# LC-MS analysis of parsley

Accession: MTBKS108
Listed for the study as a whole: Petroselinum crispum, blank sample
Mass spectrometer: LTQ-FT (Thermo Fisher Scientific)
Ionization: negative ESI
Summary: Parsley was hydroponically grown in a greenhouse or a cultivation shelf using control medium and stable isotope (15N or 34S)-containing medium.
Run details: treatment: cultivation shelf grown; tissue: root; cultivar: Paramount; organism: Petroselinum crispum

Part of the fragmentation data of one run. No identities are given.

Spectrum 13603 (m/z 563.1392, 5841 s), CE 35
- Major: 269.1154, 431.2621
- Minor: 311.0871, 443.2328, 527.2412, 545.1913, 555.0623

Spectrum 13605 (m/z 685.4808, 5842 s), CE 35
- Major: 255.2929, 279.1829, 423.3043, 648.9072, 667.6136
- Minor: 358.2916, 459.2324, 501.2522, 539.3963, 668.5815

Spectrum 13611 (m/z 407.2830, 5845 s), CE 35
- Major: 389.3768

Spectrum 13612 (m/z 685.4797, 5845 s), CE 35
- Major: 279.3331
- Minor: 447.5325, 541.1880, 625.5818, 629.5686, 639.1308, 641.8368, 649.4594, 667.7505, 668.7639

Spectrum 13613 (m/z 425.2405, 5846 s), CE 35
- Major: 245.1119, 337.3815, 348.3737, 349.3289, 379.2455, 380.6794, 381.4201, 383.2214, 392.1174, 407.1888

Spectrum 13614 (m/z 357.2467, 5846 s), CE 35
- Major: 339.2753
- Minor: 201.2056, 215.2369, 229.1583, 271.2591, 297.2260, 299.2273, 323.2666, 341.3163

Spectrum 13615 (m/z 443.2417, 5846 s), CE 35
- Major: 271.2693, 349.0685, 381.1036, 389.1236, 390.0325, 399.1782, 401.3987, 409.4416, 417.3105, 427.0492

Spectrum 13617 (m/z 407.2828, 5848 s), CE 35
- Major: 389.3402
- Minor: 343.3715

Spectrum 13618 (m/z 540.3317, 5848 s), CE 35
- Major: 480.3658, 495.4870, 522.3566
- Minor: 265.1996, 431.8641, 462.4166, 465.4399, 494.3140, 509.4467, 523.4601

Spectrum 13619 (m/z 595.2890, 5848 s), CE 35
- Major: 223.0483, 314.8616, 397.3894, 527.2787, 530.5684, 531.2067, 549.3089, 551.4479, 577.4956, 591.3142

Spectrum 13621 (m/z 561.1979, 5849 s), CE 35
- Major: 431.1227, 493.1757, 500.5903, 501.4167, 503.8250, 515.0671, 524.6475, 525.3434, 543.8246, 546.5796

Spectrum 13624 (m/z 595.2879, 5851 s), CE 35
- Major: 241.0022, 315.1237, 490.6827, 531.0635, 538.4767, 550.5530, 551.4800, 576.6826, 577.5085, 579.5342

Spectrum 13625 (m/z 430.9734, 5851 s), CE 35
- Major: 168.9813, 280.9981, 331.1896, 347.0817, 387.3496, 395.3042, 403.4386, 412.4066, 413.2764, 415.4192

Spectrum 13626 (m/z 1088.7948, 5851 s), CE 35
- Major: 428.2330, 509.4699, 516.2349, 713.3850, 740.0636, 758.3240, 759.5373, 836.6799, 973.9054, 1043.8624

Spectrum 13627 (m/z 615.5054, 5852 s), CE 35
- Major: 257.1318, 266.9250, 461.4242, 486.0198, 523.3873, 533.7676, 579.6279, 584.2137, 597.3724, 601.4101

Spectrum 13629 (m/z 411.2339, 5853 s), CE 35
- Major: 281.3270, 339.3254, 357.4193, 365.3401, 366.7979, 390.2857, 392.2950, 393.3339, 394.9912
- Minor: 159.1664

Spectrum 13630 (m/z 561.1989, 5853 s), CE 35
- Major: 295.1583, 435.2496, 478.4980, 486.4571, 514.5682, 515.2936, 525.0482, 542.6435, 543.3285, 545.2396

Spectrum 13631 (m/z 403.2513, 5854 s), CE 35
- Major: 131.1140, 323.1800, 339.2779, 357.0155, 358.6513, 359.4176, 385.3851, 387.3795
- Minor: 273.2407, 367.2938

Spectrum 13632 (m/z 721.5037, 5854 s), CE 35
- Major: 255.2402, 465.2848, 703.3205
- Minor: 527.6644, 592.4915, 612.4537, 662.6890, 676.4221, 683.5812, 691.3787

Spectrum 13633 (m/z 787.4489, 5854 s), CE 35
- Major: 455.7524, 456.3669, 457.3346, 713.1107, 743.5398, 750.7548, 751.7364, 755.4083, 768.7404, 769.5149

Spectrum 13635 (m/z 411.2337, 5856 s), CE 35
- Major: 281.3097, 297.1965, 339.2856, 364.8260, 367.2876, 383.4228, 391.4012, 392.4194, 393.2998, 395.1025

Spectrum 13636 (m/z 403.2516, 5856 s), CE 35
- Major: 339.2865, 357.1335, 359.3675, 384.7697, 385.4639, 387.3112
- Minor: 148.9124, 152.8979, 345.1439, 358.6787

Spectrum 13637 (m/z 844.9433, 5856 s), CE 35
- Major: 514.5006, 748.6166, 781.0293, 800.5004, 808.4158
- Minor: 530.4874, 619.3366, 699.8061, 827.6674, 829.9100

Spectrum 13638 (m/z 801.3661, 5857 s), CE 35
- Major: 269.0711, 456.3063, 563.2924, 669.4843, 757.6402
- Minor: 443.2126, 527.5271, 545.2866, 711.5096, 745.1454

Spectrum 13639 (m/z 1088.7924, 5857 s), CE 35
- Major: 417.3687, 640.5095, 790.0281, 837.7389, 849.4536, 976.7411, 1042.3324, 1043.3807, 1052.8239, 1056.3649

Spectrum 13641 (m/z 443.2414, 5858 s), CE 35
- Major: 292.9789, 353.3962, 371.3679, 381.3129, 387.3388, 389.1598, 397.2252, 399.3089, 407.4323, 425.1678

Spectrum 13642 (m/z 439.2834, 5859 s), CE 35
- Major: 225.0974, 238.8573, 319.2227, 331.1586, 332.9340, 381.4084, 395.2830, 403.2891, 421.2943, 422.1023

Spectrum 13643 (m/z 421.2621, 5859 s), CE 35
- Major: 151.1020, 269.2755, 336.8779, 339.1641, 341.3090, 358.6520, 375.0838, 403.4095
- Minor: 322.9501, 353.1717

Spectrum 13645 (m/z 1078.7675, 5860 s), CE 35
- Major: 748.6108, 749.6023
- Minor: 485.5013, 729.0836, 877.9745, 912.5134, 1035.7949, 1037.3708, 1060.1001, 1062.5889

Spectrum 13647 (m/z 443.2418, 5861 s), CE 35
- Major: 158.0255, 293.0706, 353.2925, 371.2438, 387.2650, 397.1940, 399.3117, 407.3016, 424.7913, 425.4878

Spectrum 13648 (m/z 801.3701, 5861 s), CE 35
- Major: 269.0859, 545.3247, 563.1923, 669.3690
- Minor: 443.2260, 456.2044, 549.6128, 564.2546, 651.6040, 654.6923

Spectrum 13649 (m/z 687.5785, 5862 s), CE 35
- Major: 641.7708, 669.4064, 670.5443, 671.3174
- Minor: 279.3366, 570.8207, 617.4528, 627.2020, 643.4589, 679.8950

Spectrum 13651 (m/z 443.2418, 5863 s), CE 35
- Major: 354.3344, 387.4546, 388.7949, 390.2422, 398.0510, 399.7717, 425.0834, 426.4481, 427.2696, 429.8753

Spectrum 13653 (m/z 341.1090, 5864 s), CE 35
- Major: 112.9996, 143.1224, 160.8130, 179.0861, 182.8640, 284.9758, 297.1277, 322.2581, 323.2536, 325.1414

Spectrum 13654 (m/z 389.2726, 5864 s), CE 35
- Major: 371.3319, 372.3955, 373.3620

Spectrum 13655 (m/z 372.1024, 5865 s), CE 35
- Major: 328.1344, 353.3623, 354.1319, 355.1053, 356.1755
- Minor: 113.9656, 181.1568, 226.2657, 301.3282, 368.3390

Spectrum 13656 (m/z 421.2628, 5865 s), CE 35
- Major: 205.1462, 267.1764, 353.0676, 354.0497, 374.8747, 375.7947, 377.2224, 389.1873, 393.4539, 403.2520

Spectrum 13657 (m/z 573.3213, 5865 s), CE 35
- Major: 519.4548, 529.1484, 555.1151
- Minor: 423.2993, 457.4042, 527.2006, 535.2542, 537.4229

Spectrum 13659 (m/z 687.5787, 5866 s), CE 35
- Major: 641.8121, 669.3257
- Minor: 280.1219, 463.2007, 555.0255, 611.6524, 637.0135, 641.1954, 655.4052, 671.1177

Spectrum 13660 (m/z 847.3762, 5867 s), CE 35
- Major: 516.0565, 700.7457, 750.8105, 778.9536, 781.1588, 800.6667, 802.4896, 823.4001, 828.9710, 830.1017

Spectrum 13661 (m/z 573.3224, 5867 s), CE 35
- Major: 519.4021, 529.1163
- Minor: 554.9858, 555.7144

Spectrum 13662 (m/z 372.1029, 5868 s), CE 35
- Major: 112.9041, 260.1893, 327.1222, 328.2685, 337.7838, 353.3198, 354.0589, 355.1755, 356.3587
- Minor: 328.9045

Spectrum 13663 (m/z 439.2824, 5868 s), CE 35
- Major: 273.1743, 297.1887, 319.1186, 353.1788, 377.3218, 395.3557, 396.3470, 403.3059, 411.0623, 421.4196

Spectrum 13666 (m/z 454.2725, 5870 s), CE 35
- Major: 408.3209
- Minor: 435.8876

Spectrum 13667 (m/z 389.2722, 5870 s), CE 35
- Major: 371.2551
- Minor: 372.4514, 373.3249

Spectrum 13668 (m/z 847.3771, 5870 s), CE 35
- Major: 750.9200, 751.6485, 784.6204, 785.4477, 789.6443, 800.7431, 803.1010, 803.7153, 828.8332, 829.5198

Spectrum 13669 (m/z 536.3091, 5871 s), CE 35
- Major: 280.3029, 326.2502, 389.4779, 468.3174, 492.3541, 498.0450, 516.4044, 518.2843, 519.1602, 521.4554

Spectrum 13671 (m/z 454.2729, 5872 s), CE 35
- Major: 408.3419
- Minor: 435.9517

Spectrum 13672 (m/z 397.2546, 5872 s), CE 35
- Major: 257.3093, 315.2905, 325.2596, 335.3985, 343.3444, 353.2592, 358.9226, 377.2910, 378.8744, 380.3187

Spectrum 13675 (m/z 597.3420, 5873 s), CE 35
- Major: 578.6273, 579.4402
- Minor: 341.3673, 519.6006, 523.4688, 553.3502, 554.6845, 559.2781, 561.5164, 595.1382

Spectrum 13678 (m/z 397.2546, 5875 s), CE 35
- Major: 256.2389, 275.1733, 313.0237, 337.2394, 343.3632, 353.1647, 364.9920, 369.4094, 379.1377, 380.0046

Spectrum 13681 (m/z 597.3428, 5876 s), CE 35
- Major: 579.3701
- Minor: 278.7328, 415.1706, 493.1100, 525.5114, 540.4402, 551.0883, 553.1774, 561.1017, 567.3920

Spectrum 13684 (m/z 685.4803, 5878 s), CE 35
- Major: 423.4301, 567.8835, 611.7170, 617.4383, 625.2305, 639.4474, 641.2734, 653.3895, 667.1035, 668.1661

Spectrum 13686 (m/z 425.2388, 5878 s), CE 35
- Major: 210.9316, 295.3383, 339.3463, 341.2494, 371.3313, 379.3486, 381.3106, 389.2320, 407.3316, 416.3744

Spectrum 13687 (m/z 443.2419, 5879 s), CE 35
- Major: 376.9518, 381.1386, 388.1220, 399.4741, 401.3188, 409.2961, 427.4066
- Minor: 316.3369, 345.1298, 417.4518

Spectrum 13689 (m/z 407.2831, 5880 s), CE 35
- Major: 389.3583

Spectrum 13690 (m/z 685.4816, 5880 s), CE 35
- Major: 255.3059, 279.2404
- Minor: 423.2675, 597.8247, 614.0097, 625.4299, 641.9301, 649.1665, 655.1025, 668.4142

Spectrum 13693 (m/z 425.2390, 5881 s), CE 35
- Major: 341.2946, 353.3536, 379.3163, 380.2733, 381.4117, 389.2298, 406.4203, 407.3003
- Minor: 226.9884, 297.0373

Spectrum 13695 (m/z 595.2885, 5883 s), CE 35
- Major: 241.0149, 279.2714, 315.1790, 527.3796, 531.2015, 541.2714, 549.1306, 551.2452, 576.8380, 577.5356

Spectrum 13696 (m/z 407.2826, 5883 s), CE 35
- Major: 389.3615

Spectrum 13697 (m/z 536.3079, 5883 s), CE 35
- Major: 399.3646, 468.3477, 480.5049, 490.6543, 492.4446, 498.2355, 517.4883, 518.5760, 519.2847, 521.3719

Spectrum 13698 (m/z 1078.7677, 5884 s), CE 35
- Major: 749.5492, 750.5844
- Minor: 661.3616, 735.6527, 748.6559, 1040.3289, 1053.3705

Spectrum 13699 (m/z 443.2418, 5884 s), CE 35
- Major: 381.0258, 401.3783, 413.2959, 426.4879, 427.2102
- Minor: 337.3335, 353.2449, 387.4262, 398.8205, 439.3374

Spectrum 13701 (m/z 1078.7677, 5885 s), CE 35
- Major: 749.5166, 750.5709
- Minor: 872.6027, 882.3644, 1062.4233

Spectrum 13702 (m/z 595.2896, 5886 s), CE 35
- Major: 222.9954, 240.9686, 279.2405, 315.1028, 527.1964, 531.0740, 551.4336, 576.5886, 577.5153, 580.1503

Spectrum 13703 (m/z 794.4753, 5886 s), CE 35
- Major: 731.1428, 749.5668
- Minor: 369.4277, 465.2476, 748.5883, 750.6967, 751.7961

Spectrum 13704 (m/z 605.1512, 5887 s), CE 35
- Major: 269.1367, 473.3661, 545.2324, 559.4555, 561.2830, 563.3228, 587.2377
- Minor: 549.8993, 558.3596, 585.9763

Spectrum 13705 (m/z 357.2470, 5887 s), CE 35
- Major: 339.2561
- Minor: 187.0752, 201.2145, 215.0648, 255.2746, 285.1615, 313.2024, 323.2078, 338.2402, 341.3651

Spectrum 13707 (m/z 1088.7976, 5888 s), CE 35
- Major: 489.1071, 569.3615, 623.3341, 836.7511, 837.8732, 1006.5118, 1043.4805, 1044.2786, 1061.6123, 1071.5786

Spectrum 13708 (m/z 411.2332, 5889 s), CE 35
- Major: 258.1871, 339.3126, 357.3893, 367.2905, 375.0717, 383.4538, 390.4149, 391.2468, 392.4270, 393.4079

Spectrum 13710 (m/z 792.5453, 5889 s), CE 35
- Major: 470.6830, 527.0571, 700.4942, 711.7310, 726.2487, 746.5340, 748.7313, 751.0954, 773.5406, 777.7100

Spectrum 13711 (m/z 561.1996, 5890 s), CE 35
- Major: 353.1816, 435.4822, 491.2031, 516.8360, 519.3742, 526.2032, 533.2342, 542.4559, 543.4567, 554.8988

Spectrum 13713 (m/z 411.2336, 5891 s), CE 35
- Major: 283.3490, 337.6539, 339.1877, 341.3818, 357.2964, 367.2358, 390.3874, 392.3511, 393.3703, 395.2976

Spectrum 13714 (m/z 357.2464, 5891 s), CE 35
- Major: 339.2125, 341.2462
- Minor: 149.0486, 215.1649, 254.9904, 256.1557, 263.3042, 272.3311, 273.2815, 313.1785

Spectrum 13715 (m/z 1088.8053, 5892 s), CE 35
- Major: 645.2000, 657.3204, 759.4587, 1000.6481, 1020.2971, 1026.9744, 1029.6750, 1041.5295, 1043.5256, 1071.4001

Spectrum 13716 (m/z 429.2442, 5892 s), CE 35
- Major: 227.1485, 325.3302, 339.2106, 341.3537, 382.9626, 386.9560, 411.1907, 413.1418
- Minor: 158.8686, 197.0546

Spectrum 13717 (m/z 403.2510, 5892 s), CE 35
- Major: 149.1070, 323.3136, 346.1186, 357.0464, 359.1256, 384.8629, 387.4745
- Minor: 173.0076, 315.0171, 397.1928

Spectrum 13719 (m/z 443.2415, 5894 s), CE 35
- Major: 207.0679, 259.1834, 276.9970, 353.3179, 355.2861, 375.9231, 387.3524, 389.4546, 407.0797, 425.0915

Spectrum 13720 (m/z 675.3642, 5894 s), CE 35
- Major: 226.1699, 420.5174, 437.4852, 539.5259, 545.7115, 610.9662, 612.8671, 629.3275, 631.3828, 657.6839

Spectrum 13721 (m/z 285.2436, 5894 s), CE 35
- Major: 267.0356, 268.0924
- Minor: 223.2662, 241.0673, 269.1219

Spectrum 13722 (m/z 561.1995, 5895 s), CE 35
- Major: 273.3191, 393.1735, 411.2797, 471.7974, 480.7076, 507.0685, 515.3687, 517.2485, 525.0115, 543.4437

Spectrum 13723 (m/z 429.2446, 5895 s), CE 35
- Major: 321.2361, 339.4132, 342.6826, 357.3028, 375.3240, 382.9542, 385.2392, 393.0060, 411.4514, 413.2610

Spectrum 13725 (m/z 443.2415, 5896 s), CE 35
- Major: 175.2284, 353.3175, 387.3344, 388.2926, 389.4191, 397.2636, 399.3701, 407.3901, 425.1030, 426.1237

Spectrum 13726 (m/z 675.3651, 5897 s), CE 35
- Major: 269.1081, 283.2263, 419.3632, 423.3135, 437.3951, 478.9935, 629.0789, 631.3525, 639.0369, 655.3513

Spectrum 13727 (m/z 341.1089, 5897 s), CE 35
- Major: 179.0255, 279.2968, 296.9639, 323.2812
- Minor: 112.9115, 142.9660, 160.9989, 285.2217, 295.0311, 325.3524

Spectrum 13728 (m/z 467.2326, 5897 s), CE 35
- Major: 449.3853, 450.3663
- Minor: 423.1958, 448.2518, 451.2264

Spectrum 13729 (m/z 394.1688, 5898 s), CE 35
- Major: 122.0104, 135.9784, 182.0679, 214.2665, 226.0052, 350.1910, 350.8918, 375.3900, 376.2032, 377.0785

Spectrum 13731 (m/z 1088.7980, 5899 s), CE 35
- Major: 714.7795, 754.9789, 759.2515, 791.4162, 991.5317, 1043.1746, 1044.1334, 1044.7539, 1046.1942
- Minor: 1000.0114

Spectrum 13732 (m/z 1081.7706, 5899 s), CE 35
- Major: 749.5793, 750.5862, 751.6716, 953.4169
- Minor: 594.1227, 949.7030, 1044.8506, 1064.2701, 1067.1638, 1071.4407

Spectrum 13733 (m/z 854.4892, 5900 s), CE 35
- Major: 524.3109, 808.3792, 809.3945, 819.4099
- Minor: 478.2939, 479.4257, 525.2778, 759.6355, 832.5498, 837.4522

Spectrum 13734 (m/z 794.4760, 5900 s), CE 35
- Major: 731.0654, 748.6438, 749.7057, 777.5494
- Minor: 421.1401, 465.3277, 734.7477, 758.9387

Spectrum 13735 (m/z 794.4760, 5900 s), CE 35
- Major: 750.7010
- Minor: 422.4061, 466.2943, 732.0679, 733.9072, 749.9255, 760.4473

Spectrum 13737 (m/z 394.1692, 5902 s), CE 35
- Major: 135.9993, 147.9594, 181.9351, 225.8886, 303.9174, 319.8923, 350.1489, 358.3436, 361.9343, 376.2606

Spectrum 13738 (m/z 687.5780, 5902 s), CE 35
- Major: 641.6570, 643.2828, 669.5409, 671.1595
- Minor: 315.3312, 487.4460, 603.1350, 627.2776, 671.8054, 673.8461

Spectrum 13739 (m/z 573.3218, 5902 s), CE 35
- Major: 519.5372, 529.1105, 554.7161
- Minor: 443.0336, 555.7079

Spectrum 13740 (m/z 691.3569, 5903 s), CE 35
- Major: 387.3807, 405.1819, 487.2138, 493.8190, 561.8858, 563.3741, 644.7393, 647.6230, 655.1351, 673.1385

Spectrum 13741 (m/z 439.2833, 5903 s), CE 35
- Major: 255.0990, 367.1669, 377.3994, 381.1798, 385.0953, 393.1418, 395.3745, 403.3416, 412.2223, 421.3685

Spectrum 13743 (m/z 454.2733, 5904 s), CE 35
- Major: 408.4429
- Minor: 407.4331, 436.1122

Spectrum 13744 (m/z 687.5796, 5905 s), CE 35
- Major: 641.7800, 643.2929, 670.7628
- Minor: 279.1555, 415.0256, 425.2400, 433.1034, 626.4166, 627.3867, 669.3788

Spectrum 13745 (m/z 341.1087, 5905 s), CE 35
- Major: 179.0241, 279.3101, 323.2749
- Minor: 118.9067, 285.1275, 296.7930, 325.1595

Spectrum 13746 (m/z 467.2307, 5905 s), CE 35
- Major: 449.3601, 450.3243
- Minor: 451.3037

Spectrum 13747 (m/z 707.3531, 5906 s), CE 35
- Major: 451.3224, 467.4222, 561.4510, 591.6535, 653.4996, 661.2123, 663.1560, 688.6777, 689.3900, 690.8903

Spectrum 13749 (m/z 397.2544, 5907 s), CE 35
- Major: 325.1920, 333.2920, 335.2202, 339.3823, 343.3047, 353.2983, 361.3095, 377.2441, 378.9323, 380.2740

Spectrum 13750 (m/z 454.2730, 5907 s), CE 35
- Major: 407.3559, 408.3712
- Minor: 436.1227

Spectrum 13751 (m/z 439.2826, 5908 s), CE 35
- Major: 267.3085, 280.7642, 330.8943, 341.4017, 367.4146, 383.2191, 393.2094, 407.3293, 421.4031, 424.2799

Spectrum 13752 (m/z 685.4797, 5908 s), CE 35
- Major: 279.3151, 424.4436, 432.1571, 433.1382, 618.5309, 642.7272, 650.4164, 668.2810, 669.4752, 671.0842

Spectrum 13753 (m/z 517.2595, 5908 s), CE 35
- Major: 463.3074, 471.4021, 475.5571, 499.1353, 499.8797
- Minor: 361.3820, 449.4767, 457.3910, 473.3829, 482.4595

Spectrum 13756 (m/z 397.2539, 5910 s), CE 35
- Major: 325.2679, 333.3015, 339.3113, 343.3434, 353.2330, 354.2293, 355.2714, 379.1942, 380.0161
- Minor: 253.1702

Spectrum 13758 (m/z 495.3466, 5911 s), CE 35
- Major: 431.0518, 477.5129
- Minor: 255.2726, 432.1815, 449.3123, 451.3882, 478.5827, 479.4611, 480.1830

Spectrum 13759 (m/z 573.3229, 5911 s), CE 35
- Major: 519.4336, 529.0201
- Minor: 342.9808, 443.0737, 527.2922, 555.3289

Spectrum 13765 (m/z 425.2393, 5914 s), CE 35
- Major: 313.1134, 341.4223, 353.4245, 363.2996, 369.1221, 371.0799, 379.1872, 381.2239, 407.0746, 407.7285

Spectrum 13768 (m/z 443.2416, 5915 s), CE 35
- Major: 315.6765, 355.2118, 381.0638, 389.6592, 399.3434, 407.1720, 409.3028, 427.0304
- Minor: 337.1983, 388.7482

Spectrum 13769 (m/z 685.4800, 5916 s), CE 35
- Major: 423.4107, 431.2814, 459.4570, 616.5682, 625.4288, 639.6144, 652.4678, 662.3579, 667.4241, 668.4515

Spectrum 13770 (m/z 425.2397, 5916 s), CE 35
- Major: 335.3887, 353.2707, 363.2870, 367.2713, 371.1856, 379.2704, 381.2549, 389.2441, 404.8076, 407.4155

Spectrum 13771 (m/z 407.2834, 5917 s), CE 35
- Major: 389.3215

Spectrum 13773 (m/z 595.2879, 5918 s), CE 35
- Major: 222.9678, 241.0720, 315.1478, 480.2834, 533.5318, 541.5878, 549.3941, 550.6182, 576.7117, 577.6443

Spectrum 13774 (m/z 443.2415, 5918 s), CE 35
- Major: 381.0431, 389.3524, 401.2199, 426.7543, 427.7317
- Minor: 164.8746, 353.3434, 367.4011, 390.4150, 391.4639

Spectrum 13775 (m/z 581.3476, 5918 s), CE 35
- Major: 307.3019, 461.0015, 493.8253, 513.2292, 517.2993, 527.4658, 535.4141, 537.3459, 538.4608, 563.4998
